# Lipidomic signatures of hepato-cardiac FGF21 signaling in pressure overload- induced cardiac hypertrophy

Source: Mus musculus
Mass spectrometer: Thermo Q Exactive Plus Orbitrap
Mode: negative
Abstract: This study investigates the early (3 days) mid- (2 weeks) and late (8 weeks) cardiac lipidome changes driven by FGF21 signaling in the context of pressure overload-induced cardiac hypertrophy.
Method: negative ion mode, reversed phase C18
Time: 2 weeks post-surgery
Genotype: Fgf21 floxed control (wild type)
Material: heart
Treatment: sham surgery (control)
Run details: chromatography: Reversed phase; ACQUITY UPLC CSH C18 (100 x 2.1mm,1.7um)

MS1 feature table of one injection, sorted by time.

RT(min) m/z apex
14.64 239.0596 7.6e4
14.64 820.6149 6.6e4
14.65 786.6404 1.4e5
14.67 900.7170 3.4e5
14.67 795.4807 1.3e5
14.67 1014.6939 1.3e5
14.67 747.7255 6.6e4
14.68 473.2832 8.8e4
14.71 1004.7712 2.2e5
14.71 763.6047 1.0e5
14.73 207.1383 8.7e4
14.74 779.5999 1.6e5
14.75 890.6878 2.2e5
14.76 678.6414 1.4e5
14.76 1030.7859 1.3e5
14.76 796.6143 1.3e5
14.78 652.6258 1.6e5
14.78 834.6309 1.1e5
14.80 276.9918 8.7e4
14.80 212.9974 7.4e4
14.80 245.0043 6.7e4
14.81 884.7212 1.8e5
14.81 1467.9347 1.1e5
14.82 806.6194 1.4e5
14.82 583.0397 7.9e4
14.82 747.6311 7.8e4
14.82 336.9937 7.3e4
14.82 353.0049 6.9e4
14.82 629.0251 6.7e4
14.82 527.0151 6.4e4
14.84 648.6228 3.2e5
14.84 762.6236 2.6e5
14.84 1038.7911 2.4e5
14.84 748.5867 2.1e5
14.84 648.6339 1.9e5
14.84 1112.7002 1.4e5
14.84 974.8227 1.2e5
14.84 723.4985 1.0e5
14.84 980.7702 8.2e4
14.84 230.9883 7.6e4
14.84 527.0350 6.8e4
14.84 659.0361 6.4e4
14.85 220.8868 3.6e5
14.85 1028.7705 1.6e5
14.85 353.0250 6.9e4
14.85 1138.7159 6.7e4
14.85 599.0351 6.7e4
14.87 682.6370 8.3e4
14.87 746.4728 7.6e4
14.91 234.8197 1.3e5
14.91 720.6528 1.2e5
14.95 1011.7658 7.3e4
14.96 1088.7020 6.7e4
14.97 1156.7279 2.4e5
14.97 988.7762 1.2e5
14.98 1419.9355 3.8e5
14.98 297.1535 1.4e5
14.98 1393.9192 9.5e4
14.98 326.1885 8.1e4
15.00 1443.9354 3.8e5
15.00 759.4802 1.4e5
15.00 793.6155 1.2e5
15.01 794.6229 3.9e5
15.01 1467.9329 1.0e5
15.03 734.4724 6.4e4
15.04 722.4721 1.5e5
15.05 666.6415 1.1e5
15.06 740.6787 1.2e5
15.11 1032.8019 1.6e5
15.11 581.5270 1.2e5
15.11 1433.9503 8.5e4
15.12 779.5817 1.1e5
15.12 481.3329 6.5e4
15.13 879.4602 6.8e4
15.14 760.4879 3.1e5
15.15 772.4879 3.6e5
15.15 258.9010 2.2e5
15.15 201.8582 1.5e5
15.15 473.2831 1.2e5
15.15 198.8636 8.2e4
15.17 212.9102 1.1e5
15.18 1483.9659 9.9e4
15.19 735.4802 2.1e5
15.20 1040.8066 1.3e5
15.20 218.9880 8.0e4
15.23 710.4717 1.4e5
15.26 1013.7799 9.0e4
15.26 1147.8501 6.6e4
15.27 1469.9461 3.1e5
15.27 710.6669 1.4e5
15.27 1056.8008 6.6e4
15.28 1476.4221 1.2e5
15.29 232.9617 1.5e5
15.30 831.4591 2.2e5
15.30 680.6569 1.4e5
15.37 1409.9502 8.2e4
15.38 761.4953 3.4e5
15.39 1435.9665 3.0e5
15.42 198.8636 7.1e4
15.43 258.9009 2.2e5
15.43 1461.9812 1.5e5
15.44 222.8839 2.4e5
15.44 234.8196 9.8e4
15.47 201.8582 1.4e5
15.47 212.9102 1.1e5
15.47 218.9880 9.3e4
15.47 1485.9818 7.4e4
15.47 1371.9338 6.9e4
15.47 200.1185 6.9e4
15.51 724.6834 1.4e5
15.52 1455.9660 1.9e5
15.53 711.4795 1.7e5
15.53 1481.9836 1.3e5
15.54 1200.3560 1.1e5
15.54 1478.4397 1.0e5
15.58 739.0006 1.2e5
15.58 232.9618 8.7e4
15.58 833.4750 7.7e4
15.59 834.4783 6.7e4
15.62 846.7564 8.7e4
15.62 1163.8515 8.6e4
15.63 1163.3495 1.6e5
15.64 1212.8635 7.5e4
15.65 1187.8554 1.1e5
15.65 1411.9669 9.3e4
15.65 1200.8608 7.9e4
15.66 762.5034 2.6e5
15.67 1437.9819 2.4e5
15.68 1198.8802 1.1e5
15.71 861.6782 1.0e5
15.71 1224.8950 7.3e4
15.72 862.6846 1.7e5
15.74 200.8581 3.3e5
15.74 1407.9715 2.0e5
15.74 1433.9869 1.7e5
15.75 1373.9500 1.3e5
15.76 234.8196 9.3e4
15.79 1457.9837 2.4e5
15.82 1189.8703 2.4e5
15.82 1480.4550 1.1e5
15.83 1176.8629 2.1e5
15.86 1163.8556 1.3e5
15.86 699.4803 1.1e5
15.87 1484.0010 3.0e5
15.87 1214.8793 1.7e5
15.87 1201.8711 1.6e5
15.87 741.4982 1.4e5
15.87 1227.8858 9.9e4
15.87 1188.8636 9.4e4
15.87 1493.4620 7.1e4
15.88 1151.8556 1.7e5
15.88 1138.8482 8.9e4
15.89 723.4985 1.5e5
15.90 724.9896 3.4e5
15.90 1413.9820 7.1e4
15.91 1439.9975 9.0e4
15.92 1164.8627 2.3e5
15.92 1178.3727 2.1e5
15.95 724.4877 3.9e5
15.95 187.9409 2.4e5
15.95 723.4803 2.3e5
15.95 216.8532 1.2e5
15.95 848.7729 6.6e4
15.96 763.5111 2.7e5
15.96 194.9050 2.7e5
15.96 242.1760 1.9e5
15.96 259.9011 1.9e5
15.96 747.4806 1.4e5
15.96 719.4957 1.3e5
15.96 196.9006 1.1e5
15.96 173.0445 1.1e5
15.96 275.1657 9.0e4
15.96 363.0296 7.1e4
15.98 732.5037 2.2e5
15.98 1466.0127 1.7e5
15.98 202.8564 1.6e5
15.98 155.8644 1.4e5
15.98 342.8558 1.4e5
15.98 256.9065 1.1e5
15.98 162.8413 9.4e4
15.98 213.8792 9.0e4
15.98 177.9021 7.8e4
15.98 164.8880 6.9e4
15.98 260.8993 6.7e4
16.00 212.9102 3.9e5
16.00 243.8993 3.8e5
16.00 198.8636 2.9e5
16.00 234.8196 2.2e5
16.00 170.8321 2.0e5
16.00 219.8323 1.6e5
16.00 216.8798 1.5e5
16.00 168.8351 1.5e5
16.00 167.8333 1.4e5
16.00 189.8605 1.3e5
16.00 180.8585 1.3e5
16.00 172.8291 1.1e5
16.00 217.8776 8.8e4
16.00 164.8383 8.7e4
16.00 340.8603 8.2e4
16.00 236.8167 7.2e4
16.00 199.8504 6.8e4
16.00 1215.8855 6.7e4
16.00 1188.8632 6.6e4
16.01 153.8674 1.5e5
16.01 192.8554 1.5e5
16.01 245.8947 1.4e5
16.01 871.7413 1.1e5
16.01 215.8454 8.4e4
16.01 1100.8277 6.8e4
16.02 190.8584 2.2e5
16.02 177.8589 8.1e4
16.04 243.9530 1.2e5
16.04 1409.9866 8.1e4
16.05 339.2006 3.3e5
16.05 1226.9107 1.6e5
16.05 1375.9653 7.5e4
16.07 265.1482 8.3e4
16.08 297.1534 2.0e5
16.08 1436.0020 1.9e5
16.08 1423.9643 8.9e4
16.10 224.8810 2.0e5
16.11 848.7726 7.1e4
16.13 1486.0178 1.9e5
16.14 1204.8939 1.1e5
16.14 311.1640 9.8e4
16.14 715.0010 9.2e4
16.15 1178.8792 1.7e5
16.15 1191.8868 1.3e5
16.15 1165.8719 1.1e5
16.15 312.1727 9.1e4
16.15 340.2039 7.0e4
16.16 700.4879 2.2e5
16.16 725.9974 2.2e5
16.16 753.5222 1.2e5
16.16 742.5060 1.1e5
16.16 1152.8641 6.9e4
16.17 723.9819 1.9e5
16.17 673.4823 9.9e4
16.18 194.9050 3.1e5
16.18 752.5188 2.5e5
16.18 196.9006 1.4e5
16.18 216.8532 1.3e5
16.18 699.4983 6.9e4
16.19 160.8915 1.1e5
16.19 213.8792 9.1e4
16.19 333.0186 6.6e4
16.20 724.9896 1.8e5
16.20 723.4803 1.8e5
16.20 229.1078 1.1e5
16.20 177.9021 1.0e5
16.20 199.8502 8.9e4
16.20 737.4959 8.1e4
16.20 190.8874 7.9e4
16.22 293.1764 3.3e5
16.22 747.4804 1.0e5
16.22 231.0871 7.7e4
16.22 257.1396 7.2e4
16.22 161.8884 6.8e4
16.22 345.1561 6.8e4
16.22 172.9568 6.5e4
16.22 187.0602 6.4e4
16.22 287.1141 6.4e4
16.24 159.0651 1.8e5
16.24 738.5033 1.8e5
16.24 245.1030 1.3e5
16.24 259.1188 1.0e5
16.24 748.4856 9.1e4
16.24 431.2293 6.8e4
16.24 161.8929 6.8e4
16.24 241.1080 6.6e4
16.25 724.4872 2.3e5
16.25 257.1032 8.4e4
16.25 733.5109 6.5e4
16.27 173.0808 1.7e5
16.27 229.1442 8.9e4
16.27 751.5106 7.6e4
16.27 737.9975 6.7e4
16.28 173.8680 2.9e5
16.28 175.8651 1.9e5
16.28 405.2684 1.8e5
16.28 235.8198 1.2e5
16.28 925.7526 8.9e4
16.29 174.9550 3.1e5
16.30 275.1658 1.8e5
16.30 173.0444 1.6e5
16.30 747.9820 9.6e4
16.30 156.8936 8.5e4
16.30 200.8873 6.4e4
16.31 164.8367 1.1e5
16.31 201.0760 9.4e4
16.31 180.9721 7.6e4
16.31 329.1614 7.0e4
16.31 230.0487 6.7e4
16.32 162.8413 3.1e5
16.32 159.8927 1.1e5
16.32 287.9039 8.5e4
16.32 243.1237 8.1e4
16.33 164.8383 2.7e5
16.33 159.9776 1.5e5
16.33 976.8355 1.3e5
16.34 166.8338 1.3e5
16.34 1167.3816 1.2e5
16.34 1154.3729 1.0e5
16.34 339.0088 7.5e4
16.36 714.5035 2.5e5
16.36 164.8880 1.1e5
16.36 1425.9799 1.1e5
16.36 349.0136 7.2e4
16.36 463.0228 6.5e4
16.37 873.7570 2.1e5
16.37 180.8585 1.5e5
16.37 297.1533 1.5e5
16.37 1448.9693 1.2e5
16.37 178.8577 9.9e4
16.37 177.8589 9.7e4
16.37 182.8606 7.5e4
16.37 543.0470 6.4e4
16.38 174.8599 1.0e5
16.38 179.8591 6.5e4
16.39 311.1692 3.5e5
16.39 728.0129 1.6e5
16.39 1193.3963 6.9e4
16.39 483.0091 6.7e4
16.40 1430.0128 4.0e5
16.40 1456.0277 3.3e5
16.40 741.0208 1.5e5
16.40 224.8810 1.4e5
16.40 1452.9992 1.4e5
16.40 1482.0427 1.3e5
16.40 899.7728 1.3e5
16.40 1407.0064 8.0e4
16.40 847.7408 7.9e4
16.40 311.1639 6.6e4
16.41 715.5068 8.6e4
16.42 339.2005 2.6e5
16.42 178.8577 8.4e4
16.43 1447.9660 1.5e5
16.43 160.9727 1.2e5
16.43 218.9880 1.2e5
16.43 1110.9144 6.8e4
16.45 156.9798 2.2e5
16.45 340.9409 1.5e5
16.45 240.8706 7.8e4
16.45 185.9102 7.5e4
16.45 1136.9299 7.5e4
16.47 259.9011 3.7e5
16.47 244.9531 9.5e4
16.47 754.0278 7.4e4
16.47 199.8637 6.7e4
16.47 287.8468 6.6e4
16.48 277.8749 2.0e5
16.48 928.8348 1.1e5
16.48 876.8039 9.1e4
16.49 202.8564 2.9e5
16.49 217.9004 1.6e5
16.49 162.9126 8.6e4
16.49 383.0157 8.1e4
16.49 367.0041 6.7e4
16.51 197.9623 2.0e5
16.51 206.9417 1.9e5
16.51 256.9064 1.8e5
16.51 902.8195 1.4e5
16.51 401.8813 1.1e5
16.51 728.5147 8.4e4
16.51 162.8872 7.1e4
16.52 192.9279 2.2e5
16.52 954.8506 9.3e4
16.54 241.1080 6.9e4
16.56 723.9818 1.1e5
16.56 724.9893 1.1e5
16.56 753.5260 8.2e4
16.58 236.8167 3.4e5
16.58 255.7910 1.2e5
16.59 194.9194 6.7e4
16.61 927.7674 8.1e4
16.62 235.8198 2.5e5
16.62 405.2683 2.4e5
16.62 232.8251 1.1e5
16.62 198.8963 9.5e4
16.62 189.0072 9.3e4
16.62 237.8168 8.1e4
16.63 341.8580 2.8e5
16.63 346.8791 6.8e4
16.64 175.8651 3.0e5
16.64 332.8273 1.5e5
16.64 243.1601 1.3e5
16.64 243.1237 6.7e4
16.64 294.1797 6.6e4
16.65 242.1761 3.6e5
16.65 156.8970 2.0e5
16.65 241.0103 1.1e5
16.65 227.0921 7.2e4
16.66 201.1124 2.0e5
16.66 259.0012 1.1e5
16.66 387.0270 7.4e4
16.66 239.0923 7.2e4
16.66 230.0486 7.1e4
16.66 257.1396 7.1e4
16.66 158.8941 7.0e4
16.66 351.8680 6.5e4
